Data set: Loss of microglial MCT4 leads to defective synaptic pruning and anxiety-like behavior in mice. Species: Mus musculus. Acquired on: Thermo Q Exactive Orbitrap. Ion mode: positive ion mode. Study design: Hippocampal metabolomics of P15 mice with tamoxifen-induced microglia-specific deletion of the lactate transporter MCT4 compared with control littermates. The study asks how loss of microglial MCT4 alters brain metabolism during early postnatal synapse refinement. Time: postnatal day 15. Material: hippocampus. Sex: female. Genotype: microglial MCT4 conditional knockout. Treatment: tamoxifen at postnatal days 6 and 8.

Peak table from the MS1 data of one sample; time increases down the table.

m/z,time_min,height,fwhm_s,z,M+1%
133.975,0.56,1.2e5,5,-,-
72.009,0.56,5.5e4,11,-,-
132.531,0.56,5.1e4,4,-,-
181.015,0.56,4.6e4,5,-,-
188.458,0.56,3.9e4,2,-,-
140.952,0.56,3.9e4,8,-,-
100.039,0.56,3.5e4,4,-,-
130.978,0.56,7.9e4,4,-,-
93.602,0.56,6.1e4,1,-,-
101.509,0.56,6.0e4,8,-,-
127.972,0.56,6.0e4,5,-,-
86.006,0.56,4.2e4,2,-,-
140.991,0.56,3.5e4,2,-,-
119.957,0.56,3.5e4,3,-,-
127.112,0.56,3.2e4,2,-,-
125.964,0.57,7.5e4,6,-,-
68.993,0.57,4.3e5,6,-,-
72.937,0.57,3.2e5,26,-,-
208.087,0.57,3.1e5,2,-,-
108.958,0.57,3.1e5,6,-,-
112.112,0.57,2.9e5,2,-,-
200.996,0.57,2.2e5,14,-,-
65.073,0.57,2.0e5,2,-,-
73.531,0.57,1.8e5,1,-,-
73.586,0.57,1.8e5,2,-,-
81.520,0.57,1.6e5,4,-,-
154.984,0.57,1.6e5,10,-,-
182.978,0.57,1.4e5,3,-,-
182.994,0.57,1.4e5,14,-,-
305.900,0.57,1.3e5,5,-,-
210.085,0.57,1.2e5,1,-,-
90.005,0.57,1.1e5,3,-,-
160.970,0.57,1.0e5,14,-,-
160.181,0.57,7.6e4,1,-,-
143.981,0.57,6.3e4,10,-,-
326.920,0.57,5.8e4,8,-,-
180.160,0.57,3.9e4,5,-,-
226.016,0.57,3.9e4,10,-,-
328.915,0.58,3.1e5,5,-,-
202.228,0.58,1.5e5,2,-,-
182.977,0.58,1.3e5,8,-,-
285.893,0.58,7.4e4,6,-,-
112.510,0.58,5.4e4,3,-,-
218.223,0.58,6.7e4,2,-,-
282.900,0.58,6.3e4,2,-,-
136.953,0.58,5.8e4,5,-,-
99.513,0.59,7.0e5,1,-,-
111.010,0.59,4.8e5,2,-,-
88.509,0.59,3.9e5,9,-,-
165.067,0.59,3.8e5,2,-,-
273.949,0.59,3.0e5,2,-,-
86.993,0.59,2.0e5,2,-,-
71.530,0.59,1.9e5,2,-,-
156.014,0.59,1.6e5,2,-,-
244.947,0.59,1.5e5,1,-,-
126.595,0.59,1.5e5,2,-,-
146.497,0.59,1.5e5,2,-,-
155.502,0.59,1.1e5,2,-,-
158.973,0.59,9.7e4,6,-,-
65.011,0.59,8.9e4,2,-,-
323.926,0.59,7.4e4,2,-,-
174.025,0.59,7.0e4,1,-,-
119.014,0.59,4.1e4,7,-,-
296.965,0.59,7.2e5,2,1,16
95.546,0.59,7.1e5,2,-,-
169.046,0.59,6.5e5,2,-,-
203.007,0.59,6.3e5,2,1,14
91.543,0.59,6.2e5,2,-,-
114.559,0.59,6.1e5,2,-,-
74.034,0.59,6.1e5,2,-,-
84.038,0.59,4.6e5,2,-,-
223.989,0.59,4.1e5,3,-,-
103.050,0.59,3.7e5,3,-,-
207.986,0.59,3.7e5,3,-,-
185.984,0.59,3.6e5,3,-,-
105.003,0.59,3.6e5,2,-,-
149.598,0.59,3.3e5,2,-,-
179.991,0.59,2.9e5,2,-,-
181.988,0.59,2.9e5,6,-,-
239.966,0.59,2.2e5,2,-,-
180.062,0.59,2.1e5,2,-,-
122.521,0.59,2.0e5,2,-,-
280.993,0.59,1.8e5,2,-,-
257.977,0.59,1.6e5,2,-,-
139.036,0.59,1.6e5,2,-,-
157.046,0.59,1.5e5,2,-,-
96.535,0.59,1.4e5,2,-,-
165.051,0.59,1.4e5,2,-,-
134.973,0.59,1.3e5,3,-,-
139.527,0.59,1.2e5,1,-,-
272.943,0.59,1.2e5,3,-,-
95.543,0.59,1.1e5,2,-,-
215.994,0.59,1.1e5,2,-,-
92.541,0.59,1.1e5,2,-,-
162.968,0.59,1.0e5,3,-,-
148.028,0.59,1.0e5,2,-,-
97.032,0.59,9.6e4,2,-,-
249.012,0.59,9.1e4,1,-,-
291.976,0.59,8.5e4,1,-,-
68.982,0.59,8.5e4,2,-,-
